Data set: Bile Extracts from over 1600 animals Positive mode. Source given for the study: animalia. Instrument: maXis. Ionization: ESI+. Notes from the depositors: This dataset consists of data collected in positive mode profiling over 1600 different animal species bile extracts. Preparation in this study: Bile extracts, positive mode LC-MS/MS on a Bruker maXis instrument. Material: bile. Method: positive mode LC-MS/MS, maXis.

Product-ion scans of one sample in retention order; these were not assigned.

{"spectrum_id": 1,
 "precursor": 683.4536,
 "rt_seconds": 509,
 "data": {"683.449": 100, "681.437": 55, "391.210": 12, "680.433": 10, "651.412": 9, "389.198": 8, "393.219": 6, "653.457": 5, "389.163": 4, "649.410": 4, "393.170": 4, "392.207": 3, "387.210": 3, "390.194": 3}}

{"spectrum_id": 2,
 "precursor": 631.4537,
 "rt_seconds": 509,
 "data": {"629.473": 100, "631.451": 53, "629.375": 48, "349.239": 40, "343.189": 33, "347.219": 27, "628.401": 22, "345.195": 21, "333.236": 19, "203.127": 18, "341.175": 17, "363.214": 17, "209.116": 17, "125.100": 15}}

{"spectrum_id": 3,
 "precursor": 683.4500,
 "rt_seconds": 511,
 "data": {"683.451": 100, "681.446": 46, "355.071": 19, "359.026": 18, "389.195": 16, "223.064": 12, "391.211": 12, "680.444": 10, "653.438": 9, "299.058": 8, "285.015": 8, "225.043": 7, "356.071": 6, "167.053": 6}}

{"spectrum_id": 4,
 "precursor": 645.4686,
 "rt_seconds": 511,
 "data": {"645.462": 100, "643.442": 84, "363.215": 80, "349.200": 25, "364.214": 21, "351.214": 15, "391.248": 15, "642.474": 15, "642.430": 14, "357.170": 13, "307.272": 12, "611.398": 11, "517.351": 11, "361.198": 10}}

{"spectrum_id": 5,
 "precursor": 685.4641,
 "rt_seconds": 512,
 "data": {"685.465": 100, "683.448": 50, "355.066": 12, "682.455": 12, "359.025": 9, "391.208": 9, "299.057": 8, "285.009": 8, "653.437": 8, "223.066": 7, "393.206": 6, "651.419": 5, "389.189": 5, "683.330": 4}}

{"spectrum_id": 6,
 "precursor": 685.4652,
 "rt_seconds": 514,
 "data": {"685.465": 100, "683.452": 41, "653.439": 8, "682.447": 7, "393.221": 5, "391.211": 4, "683.331": 3, "585.379": 3, "651.410": 3, "361.188": 2, "654.456": 2, "389.195": 2, "586.377": 2, "394.231": 2}}

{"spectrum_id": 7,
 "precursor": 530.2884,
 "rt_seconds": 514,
 "data": {"530.290": 100, "527.274": 42, "528.271": 18, "239.126": 12, "509.418": 7, "277.146": 6, "459.265": 5, "509.382": 5, "510.432": 5, "198.134": 5, "200.152": 4, "133.063": 4, "123.129": 4, "135.106": 4}}

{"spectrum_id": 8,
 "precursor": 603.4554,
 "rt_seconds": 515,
 "data": {"349.234": 100, "603.458": 68, "347.216": 53, "209.119": 37, "601.433": 32, "249.147": 15, "350.241": 15, "348.224": 13, "210.119": 10, "161.133": 8, "320.229": 7, "289.179": 7, "271.168": 6, "175.072": 6}}

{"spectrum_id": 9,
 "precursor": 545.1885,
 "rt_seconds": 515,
 "data": {"403.260": 100, "418.285": 47, "404.264": 32, "419.289": 17, "545.189": 15, "251.127": 11, "405.271": 7, "444.286": 5, "421.268": 5, "223.073": 4, "281.234": 4, "250.122": 4, "381.312": 4, "543.367": 4}}

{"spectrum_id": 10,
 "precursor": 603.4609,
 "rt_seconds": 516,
 "data": {"349.234": 100, "603.461": 73, "347.221": 62, "209.117": 48, "601.438": 33, "350.236": 25, "348.225": 14, "249.147": 12, "345.201": 11, "309.172": 9, "135.118": 8, "145.102": 7, "210.122": 7, "277.216": 6}}

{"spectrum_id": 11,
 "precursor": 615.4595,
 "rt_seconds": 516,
 "data": {"613.443": 100, "361.205": 25, "363.212": 18, "612.445": 15, "361.171": 14, "185.134": 12, "347.201": 12, "109.106": 10, "207.138": 9, "319.181": 9, "581.410": 8, "201.165": 8, "173.128": 8, "131.086": 7}}

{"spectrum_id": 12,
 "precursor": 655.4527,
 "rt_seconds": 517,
 "data": {"653.440": 100, "655.451": 100, "652.430": 27, "361.196": 20, "653.341": 11, "362.205": 10, "367.295": 8, "385.310": 7, "363.219": 7, "359.185": 5, "347.222": 5, "209.120": 5, "359.217": 5, "652.331": 5}}
